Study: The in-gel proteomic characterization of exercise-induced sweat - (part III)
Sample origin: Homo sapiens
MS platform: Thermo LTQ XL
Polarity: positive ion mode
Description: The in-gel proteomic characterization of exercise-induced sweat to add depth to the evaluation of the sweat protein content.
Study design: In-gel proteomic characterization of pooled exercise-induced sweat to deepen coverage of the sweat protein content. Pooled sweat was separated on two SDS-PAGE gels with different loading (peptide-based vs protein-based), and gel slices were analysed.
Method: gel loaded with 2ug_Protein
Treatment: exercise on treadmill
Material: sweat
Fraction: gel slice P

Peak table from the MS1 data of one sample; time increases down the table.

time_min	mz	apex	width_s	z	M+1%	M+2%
8.20	1028.803	2.5e4	268	-	-	-
8.20	1779.682	2.4e4	95	-	-	-
8.20	791.878	2.2e4	87	-	-	-
8.20	1220.777	2.2e4	39	-	-	-
8.20	1757.714	2.2e4	260	-	-	-
8.20	1790.757	2.1e4	63	-	-	-
8.20	1116.873	2.1e4	87	-	-	-
8.20	1341.876	1.7e4	142	-	-	-
8.20	1105.791	1.6e4	63	-	-	-
8.20	1434.731	1.5e4	103	-	-	-
8.20	998.826	1.3e4	126	-	-	-
8.20	914.873	1.3e4	111	-	-	-
8.33	1238.781	8.1e4	276	-	-	-
8.33	1738.688	5.5e4	276	-	-	-
8.33	1254.809	3.4e4	252	-	-	-
8.33	713.902	3.0e4	276	-	-	-
8.33	1121.808	2.9e4	221	-	-	-
8.33	1737.729	2.7e4	260	-	-	-
8.33	1407.794	2.6e4	252	-	-	-
8.33	1086.788	2.5e4	126	-	-	-
8.33	1906.738	2.3e4	291	-	-	-
8.33	1565.745	2.3e4	276	-	-	-
8.33	1432.737	2.1e4	213	-	-	-
8.33	1559.802	2.0e4	229	-	-	-
8.33	1139.820	1.9e4	150	-	-	-
8.33	1084.791	1.7e4	79	-	-	-
8.33	949.827	1.5e4	64	-	-	-
8.33	776.864	1.5e4	63	-	-	-
8.33	1337.756	1.4e4	79	-	-	-
8.46	1751.771	2.8e4	260	-	-	-
8.46	1446.795	2.7e4	252	-	-	-
8.46	1233.823	2.3e4	111	1	86	-
8.46	1742.688	1.9e4	103	-	-	-
8.46	1257.783	1.4e4	95	-	-	-
8.59	1624.716	5.4e4	237	-	-	-
8.59	1200.784	3.0e4	283	-	-	-
8.59	1391.772	2.9e4	221	-	-	-
8.59	1780.682	2.8e4	134	-	-	-
8.59	1953.663	2.8e4	268	-	-	-
8.59	1295.790	2.6e4	126	-	-	-
